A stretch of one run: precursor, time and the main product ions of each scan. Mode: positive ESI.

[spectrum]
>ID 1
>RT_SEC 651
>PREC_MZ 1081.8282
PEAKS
116.9689;72,195.0364;999,909.7856;118,1081.8304;710

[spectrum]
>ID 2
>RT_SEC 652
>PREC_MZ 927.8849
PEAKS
577.5166;184,578.5206;257,580.5358;90,599.5005;129,600.5064;227,601.5192;186,602.5228;246,603.5352;96
604.5367;211,605.5515;177,606.5534;243,625.5101;76,626.5211;127,627.5329;354,628.5352;729,629.5483;301
630.5518;601,653.5453;141,654.5543;290,839.6316;89,892.7852;75,910.7863;999

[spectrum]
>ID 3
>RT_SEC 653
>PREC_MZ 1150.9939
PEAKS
261.2213;15,547.4708;15,549.4842;25,569.4546;15,571.4697;42,573.4872;66,575.4996;94,577.5141;30
597.4854;107,599.5012;111,601.5159;81,603.5327;30,829.7233;44,835.7161;15,851.7094;175,853.7239;332
855.7367;14,859.7119;15,877.7247;338,879.7421;56,1133.9706;47,1150.9913;999

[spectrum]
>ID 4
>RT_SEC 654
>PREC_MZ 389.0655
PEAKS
116.9691;369,134.9794;48,152.9894;26,195.0366;999,329.0060;23,371.0543;174,389.0661;58

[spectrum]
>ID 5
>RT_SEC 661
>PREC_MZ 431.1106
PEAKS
116.9685;191,134.9788;32,165.0911;67,166.0948;44,195.0363;665,237.0835;999,431.1107;61

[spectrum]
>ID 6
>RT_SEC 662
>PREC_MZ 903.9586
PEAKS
601.5182;130,602.5219;286,603.5339;583,604.5378;999,605.5476;144,606.5521;252,630.5516;29,886.7905;105

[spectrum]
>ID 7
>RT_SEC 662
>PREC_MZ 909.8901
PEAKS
577.5173;24,578.5205;107,579.5240;185,580.5294;163,603.5330;45,604.5386;66,605.5485;109,606.5518;499
607.5562;999,608.5610;968,609.5722;512,610.5746;420,634.5820;94,635.5881;201,636.5911;198,892.8252;23
906.9637;32

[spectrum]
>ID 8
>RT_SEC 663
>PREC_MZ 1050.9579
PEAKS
495.4422;94,521.4604;219,523.4725;395,549.4926;207,551.5029;166,553.5099;23,577.5170;59,578.5146;21
579.5152;24,579.5402;43,699.6290;26,749.6591;70,777.6941;176,805.7131;81,855.7631;17,856.7207;29
856.7648;63,965.8491;130,990.8492;37,1033.9282;105,1033.9740;19,1050.9589;999

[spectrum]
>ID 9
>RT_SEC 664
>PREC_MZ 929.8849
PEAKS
599.5031;63,600.5023;150,601.5187;327,602.5192;691,603.5335;175,604.5345;237,606.5472;69,614.4855;81
627.5306;63,628.5408;148,629.5505;437,630.5516;999,631.5654;344,631.6003;43,632.5673;700,647.5921;83
656.5739;53,878.7217;125,894.7253;89,911.7380;42,912.8121;397,926.8837;49

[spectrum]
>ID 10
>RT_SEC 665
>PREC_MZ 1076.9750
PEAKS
519.4417;14,521.4572;63,523.4711;237,547.4710;197,549.4849;204,551.5030;201,575.5027;154,577.5181;112
579.5350;18,599.5004;27,601.5159;90,603.5314;30,605.5507;20,685.6099;97,687.6244;108,775.6820;35
777.6990;29,803.7105;192,831.7393;42,882.7500;24,1059.9501;65,1076.9758;999

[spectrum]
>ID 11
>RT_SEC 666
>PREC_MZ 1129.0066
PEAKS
547.4723;40,549.4880;117,551.5032;82,573.4879;188,575.5035;630,577.5188;253,599.5029;119,601.5189;309
603.5345;120,827.7119;33,829.7281;315,831.7428;267,837.7283;24,855.7430;803,857.7572;97,883.7744;45
1111.9821;170,1125.4285;21,1129.0083;999

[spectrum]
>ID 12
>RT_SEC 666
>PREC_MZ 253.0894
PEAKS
59.0645;400,88.9391;28,114.9530;35,116.9688;820,134.9791;82,152.9889;33,195.0363;999,253.0895;78

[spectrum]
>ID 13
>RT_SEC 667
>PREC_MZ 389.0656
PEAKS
116.9695;361,134.9794;46,152.9891;27,195.0372;999,329.0088;20,371.0564;171,389.0665;43

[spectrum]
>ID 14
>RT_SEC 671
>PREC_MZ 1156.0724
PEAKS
573.4865;75,574.4904;79,575.5011;163,576.5061;163,577.5172;159,578.5211;164,599.5025;257,600.5056;303
601.5186;332,602.5209;374,603.5333;246,604.5370;252,854.7288;130,855.7422;282,856.7451;795,857.7554;87
858.7612;238,864.7437;54,881.7578;326,882.7614;999,884.7768;48,1138.9989;200

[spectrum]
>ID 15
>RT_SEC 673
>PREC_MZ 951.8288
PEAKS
265.2526;19,549.4885;31,551.5036;41,577.5168;181,579.5327;16,602.5213;18,603.5242;16,604.5352;22
605.5488;205,606.5447;13,607.5627;65,631.5742;13,633.5788;250,635.5958;282,651.5516;13,652.5337;16
654.5518;19,661.6118;227,663.6314;15,689.6404;24,934.7946;31,951.8275;999

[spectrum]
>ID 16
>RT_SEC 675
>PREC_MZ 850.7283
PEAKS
549.4867;36,551.5023;481,576.5058;38,577.5182;999,605.5456;21

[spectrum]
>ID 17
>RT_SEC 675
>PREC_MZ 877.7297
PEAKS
265.2531;21,551.4985;33,575.5021;92,576.5060;179,577.5189;592,578.5214;999,579.5328;81,580.5349;138
603.5341;349,604.5377;748,860.7755;46,875.0095;22

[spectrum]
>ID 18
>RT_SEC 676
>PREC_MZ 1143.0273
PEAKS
549.4874;35,551.5019;51,573.4840;22,575.5019;119,577.5197;96,587.5001;68,589.5175;64,591.5334;47
599.5021;42,601.5189;41,603.5305;51,605.5469;23,613.5220;70,831.7446;37,841.7348;27,843.7434;72
845.7618;27,855.7475;58,860.7786;27,869.7573;447,1125.9833;26,1143.0233;999

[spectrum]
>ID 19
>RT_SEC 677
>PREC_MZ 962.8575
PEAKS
575.5035;315,576.5062;788,577.5093;668,578.5215;75,603.5335;193,604.5378;550,605.5413;491,633.5774;63
659.5947;54,660.5994;211,661.6069;415,662.6153;737,663.6201;999,664.6317;740,665.6337;871,687.6271;170
688.6307;720,689.6347;983,690.6446;83,691.6498;96,945.8716;108,959.8450;71

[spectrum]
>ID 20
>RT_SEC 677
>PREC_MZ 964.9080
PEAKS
575.5029;23,576.5050;61,577.5090;81,578.5150;73,579.5189;42,603.5314;16,604.5367;43,605.5361;77
606.5444;47,607.5460;25,661.6029;42,662.6116;79,663.6185;133,664.6237;129,665.6314;147,666.6336;80
667.6375;42,688.6272;47,689.6313;91,690.6401;90,691.6415;68,964.9073;999

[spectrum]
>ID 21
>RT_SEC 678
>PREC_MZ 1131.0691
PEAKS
263.2372;23,549.4865;77,551.5029;133,573.4852;49,575.5031;600,577.5184;930,579.5333;46,601.5187;567
603.5336;225,605.5482;47,829.7267;91,831.7426;326,833.7580;44,839.7421;54,857.7579;999,1113.9963;191

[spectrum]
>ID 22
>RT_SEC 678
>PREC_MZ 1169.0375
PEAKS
575.5038;125,577.5159;173,587.4998;38,589.5135;36,591.5371;28,599.5010;30,601.5180;291,603.5316;271
605.5409;43,613.5178;64,615.5347;68,855.7378;68,857.7571;210,859.7746;58,867.7328;33,869.7551;136
871.7833;23,881.7598;40,883.7753;147,895.7700;240,1152.0225;29,1169.0348;999

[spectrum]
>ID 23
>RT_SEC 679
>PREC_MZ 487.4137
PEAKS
83.0892;38,151.0733;72,163.0729;86,165.0913;471,177.0891;99,179.0697;65,189.0927;132,189.1291;37
191.1079;98,203.1067;406,205.1240;89,217.1239;42,231.1351;94,245.1578;57,399.3372;127,412.3366;59
417.3737;67,427.0146;111,427.3568;599,429.3683;112,445.3669;270,487.4114;999

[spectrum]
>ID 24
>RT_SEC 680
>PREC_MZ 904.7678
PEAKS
575.5024;32,577.5195;66,602.5226;31,603.5344;733,604.5381;132,605.5493;999,606.5529;33,607.5626;129
631.5639;88,887.7985;36

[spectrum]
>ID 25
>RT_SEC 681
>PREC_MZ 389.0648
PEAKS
116.9693;344,134.9792;51,152.9894;28,195.0369;999,371.0552;175,389.0651;62

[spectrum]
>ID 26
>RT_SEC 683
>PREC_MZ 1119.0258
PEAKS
549.4887;21,551.5005;176,561.4855;19,563.4995;57,565.5162;67,575.4984;43,577.5190;124,579.5309;32
589.5174;160,591.5320;29,603.5319;20,605.5443;13,817.7225;34,819.7409;41,831.7416;32,845.7548;150
859.7720;12,924.8315;9,992.8688;30,1101.9949;16,1102.0240;12,1119.0186;999

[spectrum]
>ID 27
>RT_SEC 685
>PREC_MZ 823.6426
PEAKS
247.1302;6,522.4551;7,523.4717;34,524.4728;46,541.3855;13,549.4866;56,550.4896;121,551.5031;13
552.5060;28,563.4103;6,567.3975;12,577.5175;28,578.5206;64,821.0430;7,823.6427;999

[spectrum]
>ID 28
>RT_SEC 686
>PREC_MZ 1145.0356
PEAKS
551.5023;29,561.4828;11,563.4980;13,575.5025;41,577.5187;167,579.5322;16,587.4993;19,589.5196;103
591.5343;49,601.5199;44,603.5358;36,605.5474;24,615.5342;176,617.5533;11,843.7415;31,845.7598;43
853.7645;21,857.7572;32,871.7729;247,888.7935;13,1128.0079;26,1145.0388;999

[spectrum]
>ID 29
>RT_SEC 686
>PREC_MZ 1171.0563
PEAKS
575.5001;18,577.5163;70,579.5398;7,587.5005;14,589.5170;48,591.5284;24,601.5173;73,603.5333;106
605.5486;15,613.5183;18,615.5333;187,617.5501;36,869.7558;43,871.7714;164,873.7850;35,879.7831;13
883.7817;27,897.7864;195,914.8161;7,1154.0276;27,1167.3163;9,1171.0532;999

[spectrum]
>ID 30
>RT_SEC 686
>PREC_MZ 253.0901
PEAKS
59.0647;436,114.9548;39,116.9696;870,134.9798;78,152.9877;26,195.0363;999,253.0905;71

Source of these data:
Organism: Rattus norvegicus
Study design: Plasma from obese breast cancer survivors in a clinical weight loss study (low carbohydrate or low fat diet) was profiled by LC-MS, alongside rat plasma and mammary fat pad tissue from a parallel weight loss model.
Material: mammary gland fat pad
Method: QTOF positive mode
Dataset: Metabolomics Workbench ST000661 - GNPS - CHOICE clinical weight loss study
